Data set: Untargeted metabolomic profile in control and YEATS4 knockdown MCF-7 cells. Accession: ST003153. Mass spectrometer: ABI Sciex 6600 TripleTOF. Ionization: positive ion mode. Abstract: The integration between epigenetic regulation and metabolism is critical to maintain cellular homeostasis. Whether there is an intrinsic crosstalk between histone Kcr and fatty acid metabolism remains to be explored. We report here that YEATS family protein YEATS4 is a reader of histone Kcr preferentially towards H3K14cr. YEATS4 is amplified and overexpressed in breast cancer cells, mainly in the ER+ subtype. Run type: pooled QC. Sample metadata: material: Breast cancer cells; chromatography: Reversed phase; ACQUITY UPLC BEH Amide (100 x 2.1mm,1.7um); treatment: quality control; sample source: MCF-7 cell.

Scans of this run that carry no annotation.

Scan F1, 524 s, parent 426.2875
84.0880/47
97.0310/120
122.0696/47
123.0779/78
136.0668/1000
240.1746/47
351.2550/62
426.2866/978

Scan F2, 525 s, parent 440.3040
47.0578/156
76.0265/156
128.0683/156
143.0895/156
147.1185/156
156.0826/156
169.0990/156
191.1219/156
206.0680/156
254.1568/156
281.2703/156
325.2321/156
426.2866/237
440.3105/1000

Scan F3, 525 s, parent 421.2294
58.0682/120
101.0830/120
110.0981/120
112.0532/120
130.0754/436
149.0255/120
187.1253/120
193.2027/120
231.1444/120
248.1726/120
289.1287/239
315.1112/179
360.2172/239
377.2336/1000

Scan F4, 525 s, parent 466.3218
58.0661/26
84.0804/39
113.0178/26
131.1097/26
134.0450/26
149.1284/26
174.0454/39
219.0656/26
222.7628/26
223.1468/51
240.1771/26
351.2660/39
369.2621/39
466.3196/1000

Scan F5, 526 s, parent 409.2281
70.0677/146
72.0831/611
84.0816/555
112.1141/294
129.1409/552
130.0689/171
146.1689/1000
184.0466/328
202.0590/308
215.0898/168
218.1054/160
289.1810/871
347.2315/227
409.2224/216

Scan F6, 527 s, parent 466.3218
46.0663/16
70.0689/16
75.0469/16
84.0816/37
104.1092/16
179.1134/20
200.9298/16
216.9074/16
223.1402/20
240.1811/16
351.2629/42
369.2616/40
433.1035/20
466.3191/1000

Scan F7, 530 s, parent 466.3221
84.0842/31
118.0889/12
216.9033/12
223.1382/38
240.1899/12
300.7589/8
304.0631/8
304.8748/8
307.9375/8
345.0300/35
351.2525/79
368.0475/16
369.2699/62
466.3162/1000

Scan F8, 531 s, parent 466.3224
58.0682/9
70.0677/11
84.0828/35
128.1097/9
223.1444/14
228.2176/9
240.1811/11
278.8901/6
345.0403/9
351.2576/35
368.0339/9
369.2589/41
449.2316/9
466.3221/1000

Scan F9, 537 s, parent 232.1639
40.9199/80
43.0543/159
44.9579/80
46.0672/125
54.9904/80
58.0670/125
67.0574/125
72.0829/159
84.0814/125
85.0287/1000
100.0764/159
109.1061/125
151.0823/125
178.1533/125

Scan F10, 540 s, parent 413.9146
44.0513/177
70.0653/1000
84.0493/290
102.0601/226
136.0634/677
139.1528/177
181.1012/177
216.0945/226
247.1062/177
248.0814/226
277.0997/177
284.1388/177
295.1163/177
296.0876/177

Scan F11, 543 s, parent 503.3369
123.0636/91
125.1113/91
135.0897/91
137.0503/91
149.1315/91
152.1933/91
158.1275/91
354.0810/260
357.2323/143
479.7240/143
480.3644/143
483.2426/143
485.2280/143
503.3430/1000

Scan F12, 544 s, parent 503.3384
100.0834/79
114.0267/50
114.9289/50
130.0526/50
131.9281/50
136.8644/50
143.9344/50
145.9529/50
222.8838/79
305.2423/79
336.0717/79
354.0783/129
375.2480/79
503.3335/1000

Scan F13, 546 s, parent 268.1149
59.0521/116
136.0650/464
196.9711/146
223.9826/1000
250.9939/137
251.9902/74

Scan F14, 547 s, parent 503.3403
46.9739/8
58.0681/12
97.0309/12
100.0779/74
117.1041/24
169.1006/45
228.1728/33
290.1899/12
298.1465/12
354.0811/16
357.2271/12
375.2399/66
444.2585/22
503.3369/1000

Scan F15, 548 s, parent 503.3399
58.0671/12
60.0815/9
100.0794/117
117.1088/9
169.1062/34
228.1794/54
290.1854/32
298.1492/9
354.0815/9
357.2301/9
375.2348/66
444.2619/28
501.8030/12
503.3437/1000

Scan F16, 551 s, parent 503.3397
58.0671/9
100.0780/80
117.1028/9
169.1026/36
228.1752/51
276.1650/9
290.1856/12
298.1494/12
354.0737/9
357.2249/12
375.2377/80
444.2681/14
501.7938/9
503.3344/1000

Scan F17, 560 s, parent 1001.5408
130.1700/132
131.9413/132
133.1013/132
153.8644/132
163.9559/132
165.9432/132
215.0920/132
218.7515/132
225.9454/132
237.1461/132
384.4216/132
387.1958/132
391.3022/132
1001.5452/1000

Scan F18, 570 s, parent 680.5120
495.2859/83
551.3505/159
607.4242/430
663.4807/1000

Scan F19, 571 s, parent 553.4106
53.0661/104
88.8987/104
133.9147/104
135.0425/104
139.0220/104
156.0879/104
210.0819/104
210.2510/104
221.0960/104
222.0918/104
224.7575/104
226.8461/104
263.2069/164
313.1929/1000

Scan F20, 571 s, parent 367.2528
59.0630/91
130.1041/45
139.1728/45
142.9366/45
167.0837/91
176.1484/971
190.0896/375
229.1442/91
244.1637/1000
262.1887/91
304.8698/91
308.2161/136
336.2113/91
352.2882/91

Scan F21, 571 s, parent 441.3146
127.0224/500
129.9134/500
130.0544/500
132.8808/500
136.0651/500
139.9947/500
170.9865/500
175.0664/500
176.1521/500
237.7609/1000
244.1615/1000
339.0338/1000
361.0841/1000
424.2057/1000

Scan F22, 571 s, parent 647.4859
136.8285/26
139.0087/26
143.8352/26
177.9510/26
193.7987/26
195.8525/26
208.7904/26
261.0317/26
385.1325/52
445.9521/52
514.2422/52
585.8907/52
593.7991/52
647.4873/1000

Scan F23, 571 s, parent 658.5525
163.9612/169
168.8249/169
171.1336/169
193.1107/169
200.9438/169
201.8253/337
210.0595/169
213.1197/169
493.8699/337
497.4085/1000
520.7897/337
538.8167/337
607.0362/337
647.4802/506

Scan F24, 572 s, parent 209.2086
40.9955/214
63.0520/250
74.0060/214
76.9422/214
78.9647/250
81.0716/250
81.9013/214
86.9930/214
121.0794/250
153.1416/500
179.1322/250
193.1478/500
194.1589/1000
195.9883/250

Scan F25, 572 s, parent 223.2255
43.9274/47
56.0523/93
59.0349/47
61.0143/93
65.0427/93
88.0236/1000
98.9774/93
121.0377/93
134.0302/140
138.9772/93
149.0339/140
167.1600/93
209.1845/93
223.2263/186

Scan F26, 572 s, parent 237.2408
80.0562/47
88.0250/47
107.0681/47
108.0461/164
125.0722/1000
126.0943/47
181.1429/47
221.2130/47

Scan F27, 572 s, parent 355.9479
64.9306/250
101.0603/250
108.0475/250
125.0738/250
148.0148/250
165.1276/250
168.0935/250
216.8949/250
222.9513/250
223.9996/250
229.0294/250
287.9085/1000
342.9264/750
343.9239/500

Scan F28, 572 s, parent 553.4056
107.0783/333
280.1918/333
313.1854/667
329.9659/286
331.2180/286
332.3161/286
333.6702/286
334.2352/333
335.0965/286
366.2673/333
442.8325/333
513.3821/333
546.0831/333
553.4016/1000

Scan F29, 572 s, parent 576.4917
119.0544/500
213.0213/500
253.1854/500
312.1839/500
313.1953/500
345.2178/1000
347.8785/500
383.4299/428
387.0683/428
389.7327/428
446.8310/500
480.8027/500
550.1004/500
569.7231/500

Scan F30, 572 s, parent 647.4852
59.9585/65
68.9441/65
122.0075/65
166.0698/65
262.8080/65
350.7021/65
352.1405/65
384.0824/65
385.2401/65
428.0555/65
441.2871/65
450.0362/65
472.3229/65
647.4909/1000

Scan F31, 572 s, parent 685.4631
85.0042/97
133.0752/97
250.0755/97
267.9546/97
291.0312/97
293.6985/194
323.3770/97
324.1887/97
330.2825/97
355.0766/97
356.0730/97
430.1020/389
647.4909/486
685.4664/1000

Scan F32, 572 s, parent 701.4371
45.0249/500
76.9977/500
114.0704/500
147.0657/500
195.7837/500
274.3393/500
278.1700/500
297.0389/500
337.9892/500
365.3534/500
412.9807/500
425.1702/500
429.0912/500
685.4848/1000

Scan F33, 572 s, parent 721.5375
104.0533/1000
240.0265/500
278.1560/500
282.2658/500
315.8197/500
333.7498/500
376.7992/500
515.4476/428
515.8050/500
516.6831/428
527.6337/500
625.9238/500
694.2996/500
721.5425/500

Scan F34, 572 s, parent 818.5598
62.9126/101
75.8918/51
147.9105/51
156.0809/1000
171.1998/51
185.2114/51
197.1094/51
202.0010/51
241.1142/51
250.0133/51
280.2718/51
534.1391/101
697.6327/101
733.6732/101

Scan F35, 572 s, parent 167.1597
43.0202/428
65.0416/500
67.0517/500
74.0640/500
78.0494/500
81.0716/500
95.0601/500
96.0740/500
107.1073/500
109.0622/500
111.0615/1000
121.0825/500
122.0696/500
149.0784/500

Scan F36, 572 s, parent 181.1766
54.9873/60
71.9530/40
83.0909/40
96.0685/40
97.0005/40
98.9787/1000
107.0870/40
124.1184/40
138.9540/40
165.1402/40
166.1513/60

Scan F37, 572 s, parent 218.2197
74.0241/667
82.0488/333
84.0454/333
85.0301/667
88.0790/667
96.9853/333
98.9787/1000
113.9878/333
128.0539/286
129.0530/333
129.9454/333
132.0186/286
146.0822/333
181.1731/667

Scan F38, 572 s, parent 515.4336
55.0155/250
89.0087/500
92.0034/250
115.0240/500
143.0189/1000
184.0617/250
216.1504/250
237.2670/250
278.9933/250
279.7943/250
281.2938/250
334.9471/250
366.3802/250
500.8150/250

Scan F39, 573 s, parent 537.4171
93.9221/47
147.0776/47
148.0660/47
149.1127/47
155.9808/47
157.9192/47
165.1004/47
270.2484/47
281.0652/140
281.3197/47
282.0698/140
282.2893/93
341.0421/93
537.4179/1000

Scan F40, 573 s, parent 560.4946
46.0662/1000
277.9215/119
324.7861/119
326.6706/102
328.2143/102
397.0327/119
438.5133/119
500.9691/119
506.8242/119
524.8320/119
530.0543/119
537.4212/768
549.1151/119
555.1086/119

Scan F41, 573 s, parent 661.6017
89.0339/200
109.9549/200
330.7218/200
347.0794/200
399.8716/171
427.8257/200
431.7093/171
433.3665/171
436.9696/171
469.8337/200
503.2427/200
605.9666/200
653.5914/200
661.6101/1000

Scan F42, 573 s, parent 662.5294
123.9603/1000
136.0290/1000
274.2251/1000
387.2479/857
387.8814/857
389.9712/857
390.7403/857
391.0932/857
393.6516/857
398.9223/857
409.3188/1000
488.3292/1000
512.1885/1000
602.8915/1000

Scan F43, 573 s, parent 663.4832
136.0700/82
232.0893/82
250.2399/41
310.1955/41
418.7526/41
428.0524/82
439.2081/41
495.2950/164
511.6956/41
524.0821/123
542.0804/82
551.3568/279
607.4169/1000
663.4767/638

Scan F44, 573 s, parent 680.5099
495.2730/75
551.3568/126
607.4100/342
663.4803/1000

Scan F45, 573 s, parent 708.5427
46.0653/51
495.2918/103
551.3370/129
607.4239/376
663.4839/1000
708.5510/176

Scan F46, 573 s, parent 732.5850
127.0603/305
146.1331/153
180.9689/153
184.0789/611
224.2562/153
271.7476/153
321.8043/153
341.0603/153
478.2974/153
551.3535/458
607.4239/458
652.6899/305
663.4694/1000
732.5809/611

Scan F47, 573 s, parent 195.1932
41.0378/200
45.0324/200
59.9204/200
64.9736/200
70.0653/200
82.0539/200
88.0513/200
90.1099/200
94.1006/200
95.0628/200
113.9053/400
139.1330/400
180.1682/400
195.1902/1000

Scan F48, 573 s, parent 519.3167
156.0878/198
157.0374/99
160.8378/198
177.9172/99
195.1902/99
196.1948/99
201.1151/99
202.0928/99
223.8418/99
225.1115/99
228.7422/99
266.0600/99
276.1018/99
519.3153/1000

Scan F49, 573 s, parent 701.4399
143.0206/315
159.1650/315
174.8804/157
179.2300/157
189.8823/157
222.9659/157
229.9895/157
235.9462/157
241.0552/157
243.1983/157
246.8324/157
329.2335/315
668.8305/315
701.4313/1000

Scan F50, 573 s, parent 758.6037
184.0789/800
207.0314/200
217.8127/200
281.0699/400
355.0871/400
383.4133/400
415.0509/400
429.1057/400
503.1671/400
504.1353/400
602.7811/400
617.5764/400
662.8542/400
758.6054/1000

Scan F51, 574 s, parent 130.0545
41.0405/159
42.0359/53
43.0303/53
48.9329/53
53.0210/53
55.0550/53
56.0522/212
57.0711/53
60.0466/53
67.0470/53
69.0363/53
70.0688/212
71.0747/53
84.0815/1000

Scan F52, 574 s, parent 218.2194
43.0552/333
57.0722/333
62.9315/333
63.9670/333
69.0339/333
69.9724/333
72.0090/333
79.0570/333
84.0854/667
85.0313/1000
106.0901/333
112.0545/333
119.0835/333
218.2173/667

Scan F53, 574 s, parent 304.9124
46.0643/1000
54.0761/500
69.0316/500
78.0866/500
86.0869/500
87.1017/500
110.0772/1000
112.0902/1000
150.0667/1000
184.0807/1000
185.0755/1000
243.1215/1000
261.1451/1000
270.0958/1000

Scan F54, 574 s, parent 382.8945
41.9530/500
56.0112/500
61.9366/500
69.0643/500
70.0653/500
78.8847/500
100.1285/500
106.0265/500
150.0340/500
154.0874/500
158.8530/500
161.9339/500
182.0879/1000
364.8752/1000

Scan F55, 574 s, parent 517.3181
50.9860/186
53.9016/93
73.0299/186
76.1037/93
87.8720/93
93.0673/93
94.9669/93
113.8633/93
132.8240/93
139.0733/93
244.0493/186
397.8562/186
454.3603/186
517.3122/1000

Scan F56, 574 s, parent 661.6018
46.8979/111
76.9261/111
89.9125/111
102.0104/111
113.0549/111
137.0916/111
143.1449/111
150.9183/111
162.8007/111
251.9099/111
253.9909/111
274.7652/111
280.9991/111
661.6099/1000

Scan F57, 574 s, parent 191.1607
59.0478/65
84.0815/65
108.9096/483
121.0886/65
132.0832/162
133.0914/65
146.0634/65
148.1173/1000
174.1303/65

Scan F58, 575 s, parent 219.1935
41.0387/400
84.0519/400
98.9745/400
118.9240/400
121.0685/400
128.0841/400
134.1033/400
135.1094/400
136.9369/600
142.0892/400
147.0110/400
148.1139/600
176.1539/1000
194.1020/400

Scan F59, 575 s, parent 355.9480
64.9305/137
100.1342/91
139.1296/46
162.9495/91
164.0457/91
242.9375/183
260.9521/91
278.8946/91
287.9059/1000
314.9185/376
315.9069/252
333.9293/137
342.9236/562
343.9158/376

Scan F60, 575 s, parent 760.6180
62.9438/206
132.0509/206
141.0208/206
172.8179/206
184.0826/1000
256.8501/103
258.2191/103
342.0419/206
358.2639/206
479.3366/206
505.1328/206
575.5273/206
724.6409/206
760.6193/515

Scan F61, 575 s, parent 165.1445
59.0500/241
65.0404/241
73.9648/241
82.9999/759
92.0533/241
93.0592/362
95.0505/241
106.0699/362
107.0782/483
111.0096/241
120.0870/241
122.1006/1000
147.0979/362
148.1190/604

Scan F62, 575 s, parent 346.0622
98.9857/1000
135.0849/63
163.0805/63
175.0012/158
177.0017/63
181.0577/63
214.2042/63
251.0029/63
262.0588/63
309.8192/63

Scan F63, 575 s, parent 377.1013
48.0336/1000
111.8864/500
115.0495/500
116.9886/1000
117.9757/500
123.9430/500
125.9554/500
127.0793/500
128.8391/500
133.1659/500
193.1086/1000
197.0480/1000
281.2677/1000
358.3278/1000

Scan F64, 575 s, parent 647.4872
175.0476/23
238.7565/23
297.7949/23
307.2372/23
347.1892/23
367.2764/12
367.9123/12
368.0632/12
368.6647/12
369.8016/12
441.2986/23
528.2856/23
591.4312/23
647.4868/1000

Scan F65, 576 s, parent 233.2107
41.9330/500
46.0672/1000
55.9113/500
59.0478/500
63.9018/500
69.0736/500
71.0309/500
95.0943/500
99.0444/500
100.0639/500
132.0864/1000
134.1017/1000
145.0868/1000
190.1748/1000

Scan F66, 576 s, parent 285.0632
41.0297/500
42.9631/500
53.0363/500
63.0018/500
81.9623/500
84.9199/500
89.0577/500
92.1072/500
98.9577/500
102.0587/1000
177.0858/1000
241.0748/1000
250.9940/1000
268.0994/1000

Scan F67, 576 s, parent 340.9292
43.0497/107
44.0495/107
46.0681/1000
64.0671/107
81.0677/107
106.8950/107
117.1559/107
120.0285/107
125.1271/107
127.0587/107
159.9016/107
167.0800/107
251.0029/214
263.9619/214

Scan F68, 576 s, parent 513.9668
48.0268/209
149.0887/104
150.0563/104
151.0634/104
151.1913/104
157.0832/104
161.0909/209
166.1856/104
236.9921/209
250.9406/209
296.2811/209
406.8884/1000
424.1273/209
424.8946/522

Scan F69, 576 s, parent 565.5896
156.8789/112
157.0955/224
160.1185/112
232.1706/224
281.3031/336
282.2892/1000
299.3247/336
309.3346/224
310.3241/336
314.6841/224
327.3440/224
360.0591/224
548.0484/224
565.5975/336

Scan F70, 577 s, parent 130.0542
41.0405/122
42.0350/61
43.0202/61
44.0140/122
45.0673/61
50.0442/61
55.0561/61
55.9114/61
56.0491/441
57.0743/61
59.0306/61
60.0478/61
70.0689/244
84.0828/1000

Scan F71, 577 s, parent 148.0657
41.0387/135
56.0512/216
57.0542/135
64.9294/68
67.0586/68
68.0589/68
84.0454/1000
85.0845/327
106.9053/196

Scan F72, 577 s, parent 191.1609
78.9871/72
84.0429/72
93.0714/72
108.9096/552
132.0881/232
133.0914/108
134.1001/72
148.1174/1000

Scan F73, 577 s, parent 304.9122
86.0986/667
110.0743/333
112.0917/667
114.0674/333
120.9047/333
121.0407/333
124.0667/333
126.8656/333
135.9405/333
139.0733/333
150.0633/667
184.0865/1000
199.0972/667
270.1029/667

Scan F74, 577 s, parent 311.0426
43.9563/160
46.0662/160
52.0776/160
57.0733/481
60.0674/160
72.9195/160
78.0221/321
83.0537/160
100.0765/641
102.0602/160
107.0521/160
128.0810/321
181.0767/321
223.9848/1000

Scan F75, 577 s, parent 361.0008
42.9686/500
49.9269/500
57.0712/500
82.1163/500
83.0883/500
101.0617/1000
111.0555/500
116.0512/500
117.1119/500
138.9904/500
140.1776/500
152.0670/500
167.9076/500
281.1194/1000

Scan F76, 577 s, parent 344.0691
88.0394/125
89.0617/75
98.9857/1000
174.9975/133
327.0873/291

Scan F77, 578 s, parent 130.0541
41.0405/500
43.0590/214
43.9758/214
46.0024/214
49.9985/214
50.8968/214
51.9135/250
53.0067/250
56.0544/500
57.0722/214
60.0511/250
70.0677/1000
84.0854/500
114.9864/250

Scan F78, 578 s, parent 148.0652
41.0378/108
42.0460/54
56.0502/361
57.0542/54
61.0034/54
64.9306/54
69.0165/54
70.0089/54
74.0652/54
76.0584/54
84.0455/1000
85.0859/306
94.0312/54
106.9068/270

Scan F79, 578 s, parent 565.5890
63.0465/250
74.9228/250
84.0442/250
98.9858/750
109.8784/250
115.0361/250
126.9749/250
282.2990/500
299.3250/500
309.3423/500
310.3293/500
327.3646/500
547.8483/500
565.5948/1000

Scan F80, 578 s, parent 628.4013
40.0304/400
112.8803/200
122.9127/200
181.9781/200
186.2380/200
193.9044/200
208.8737/200
234.1236/200
245.0143/200
245.9281/200
255.0292/200
262.7876/200
489.3114/400
628.3947/1000

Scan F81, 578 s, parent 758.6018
168.9985/200
176.0832/200
178.2268/200
179.2320/200
184.0790/400
186.8657/200
221.0856/200
281.0630/400
354.7140/400
429.0972/400
503.1485/600
504.1199/600
547.5161/400
758.5981/1000

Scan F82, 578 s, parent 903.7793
146.9107/160
150.8201/160
153.0913/160
154.1032/160
167.8640/160
224.0018/160
237.8347/160
244.2208/160
287.3437/160
291.8878/160
300.1766/160
585.3502/321
604.5597/321
903.7915/1000

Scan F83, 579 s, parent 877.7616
108.8818/137
112.9027/137
131.9364/137
150.8080/137
156.1951/137
158.9418/137
161.0946/137
164.9236/137
165.0951/137
181.9534/137
577.5491/274
578.5459/431
841.7478/216
877.7531/1000

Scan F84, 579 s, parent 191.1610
41.0396/50
78.9933/50
108.9052/403
120.0840/75
132.0848/187
133.0946/50
134.1066/50
148.1156/1000
149.1247/50

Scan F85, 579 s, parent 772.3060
90.8652/667
98.9899/667
190.8362/333
201.8311/333
202.0768/333
207.0354/333
219.1816/333
221.0937/1000
223.7451/333
244.9349/667
281.0651/667
295.1114/1000
369.1290/667
541.6647/667

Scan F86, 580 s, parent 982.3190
214.7991/127
224.8754/255
254.9055/127
256.8771/127
259.0983/127
261.1360/127
261.7836/127
268.0027/127
299.2883/255
354.8804/255
429.1114/255
430.1017/255
941.4219/255
982.3165/1000

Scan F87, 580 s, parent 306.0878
49.8981/500
57.0733/500
76.0412/1000
84.0480/500
85.0456/1000
95.9624/500
112.0411/500
130.0639/500
131.0483/1000
140.8890/500
157.1078/500
166.8276/500
177.0372/1000
181.0690/1000

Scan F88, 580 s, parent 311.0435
46.0672/500
57.0722/250
58.0531/250
59.9966/250
70.0512/250
71.8922/250
77.0223/250
128.0793/500
181.0785/500
196.9711/500
223.9932/1000
251.0007/500
258.0836/500
281.1004/500

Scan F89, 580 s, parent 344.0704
57.0701/66
83.0857/66
88.0407/66
92.9196/66
98.9857/1000
175.0049/100
206.1304/66
229.1079/66
242.9353/66
327.0974/193

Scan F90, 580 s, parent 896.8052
187.8100/333
196.2007/333
202.1467/333
209.2068/333
211.9804/333
222.9721/666
229.2888/666
296.2738/333
311.1367/333
599.5178/1000
722.8110/666
798.9306/666
878.8518/666
879.7811/666

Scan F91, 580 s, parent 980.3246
141.8230/277
168.1061/277
177.8141/277
183.9244/277
281.0627/277
355.0843/416
412.4808/277
429.1114/416
503.1228/416
602.9948/277
737.6904/277
793.8541/277
920.7696/277
980.3266/1000
